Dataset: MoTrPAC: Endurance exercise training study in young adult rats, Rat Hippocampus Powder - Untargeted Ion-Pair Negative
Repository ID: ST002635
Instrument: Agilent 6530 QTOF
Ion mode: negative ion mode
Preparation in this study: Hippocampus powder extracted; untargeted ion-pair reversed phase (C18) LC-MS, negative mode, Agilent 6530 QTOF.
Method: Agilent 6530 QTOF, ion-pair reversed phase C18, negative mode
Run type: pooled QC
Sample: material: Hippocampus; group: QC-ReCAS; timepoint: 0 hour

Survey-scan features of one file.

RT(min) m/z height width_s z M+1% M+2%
14.46 231.936 9.6e2 6 - - -
14.46 1109.015 9.5e2 6 - - -
14.46 919.999 9.1e2 6 - - -
14.46 956.021 9.0e2 15 - - -
14.46 932.992 7.7e2 5 - - -
14.47 1038.003 2.5e3 6 - - -
14.47 484.263 2.5e3 6 - - -
14.47 980.995 2.5e3 6 1 50 -
14.47 496.298 2.2e3 6 1 42 -
14.47 1124.018 1.9e3 6 - - -
14.47 1164.027 1.8e3 6 - - -
14.47 1130.017 1.7e3 6 - - -
14.47 1094.018 1.6e3 6 - - -
14.47 1182.024 1.6e3 6 - - -
14.47 1173.015 1.4e3 6 1 109 -
14.47 730.602 1.3e3 5 - - -
14.47 1046.033 1.3e3 14 - - -
14.47 1091.016 1.2e3 10 - - -
14.47 1000.995 1.2e3 6 - - -
14.47 570.313 1.1e3 6 - - -
14.47 1163.041 1.0e3 9 - - -
14.47 545.268 9.3e2 6 - - -
14.47 894.998 7.6e2 12 - - -
14.47 873.204 7.4e2 5 - - -
14.49 1163.011 1.3e3 13 - - -
14.49 1014.018 1.3e3 12 - - -
14.49 1019.030 8.4e2 9 - - -
14.51 1118.034 1.6e3 7 - - -
14.51 1058.033 1.5e3 16 - - -
14.51 1092.041 1.4e3 14 - - -
14.51 1158.032 1.4e3 15 - - -
14.51 974.029 1.2e3 8 1 54 -
14.51 1039.030 1.1e3 15 - - -
14.52 401.898 1.8e3 5 - - -
14.52 298.157 1.8e3 5 - - -
14.52 1130.050 1.7e3 11 - - -
14.52 1178.051 1.6e3 14 - - -
14.52 1122.041 1.6e3 11 - - -
14.52 1082.039 1.6e3 15 - - -
14.52 1138.038 1.5e3 11 - - -
14.52 1040.035 1.5e3 21 1 91 -
14.52 978.026 1.4e3 13 - - -
14.52 1097.030 1.3e3 15 - - -
14.52 1160.052 1.3e3 13 - - -
14.52 919.020 1.2e3 3 - - -
14.52 1030.027 1.2e3 14 - - -
14.52 988.032 1.1e3 8 1 57 -
14.52 958.023 1.1e3 10 - - -
14.52 1075.034 9.6e2 11 - - -
14.52 952.029 9.5e2 17 - - -
14.52 587.328 9.4e2 21 - - -
14.52 961.026 8.5e2 9 - - -
14.54 1022.025 1.6e3 10 - - -
14.54 1114.043 1.5e3 7 - - -
14.54 1110.039 1.5e3 20 1 78 -
14.54 316.922 1.4e3 25 - - -
14.54 1004.020 1.4e3 24 - - -
14.54 1036.043 1.4e3 10 - - -
14.54 1070.043 1.4e3 12 - - -
14.54 581.332 1.4e3 6 - - -
14.54 1136.047 1.3e3 14 - - -
14.54 1182.052 1.3e3 11 1 99 -
14.54 1078.044 1.2e3 12 - - -
14.54 1008.029 1.2e3 13 - - -
14.54 1125.035 9.4e2 18 - - -
14.54 543.314 8.6e2 18 - - -
14.54 1167.045 8.5e2 6 - - -
14.54 1061.037 7.2e2 5 - - -
14.54 955.031 6.5e2 5 - - -
14.54 1017.033 6.5e2 10 - - -
14.56 1081.010 1.4e3 11 - - -
14.56 1177.036 1.2e3 13 - - -
14.56 1104.035 1.2e3 18 - - -
14.56 1179.033 1.0e3 12 - - -
14.56 1197.033 9.8e2 8 - - -
14.56 1185.027 9.5e2 13 - - -
14.56 886.033 8.9e2 5 - - -
14.56 1043.008 8.5e2 10 - - -
14.57 1172.045 1.6e3 10 1 62 93
14.57 309.174 1.6e3 7 - - -
14.57 1014.036 1.5e3 13 - - -
14.57 982.026 1.5e3 11 - - -
14.57 1120.040 1.3e3 17 - - -
14.57 316.918 1.1e3 7 - - -
14.57 1073.016 9.2e2 7 - - -
14.57 1013.025 8.7e2 8 - - -
14.57 1000.030 8.6e2 14 - - -
14.57 970.016 8.3e2 8 - - -
14.59 992.001 1.7e3 11 - - -
14.59 1192.047 1.4e3 15 - - -
14.59 1044.037 1.4e3 9 - - -
14.59 1106.044 1.3e3 16 - - -
14.59 1042.033 1.2e3 8 - - -
14.59 1088.029 1.2e3 24 1 88 -
14.59 1094.023 1.1e3 16 - - -
14.59 1145.031 1.1e3 9 - - -
14.59 1026.019 1.0e3 9 - - -
14.59 374.164 1.0e3 10 - - -
14.59 1155.023 9.3e2 16 - - -
14.59 1145.094 7.9e2 6 - - -
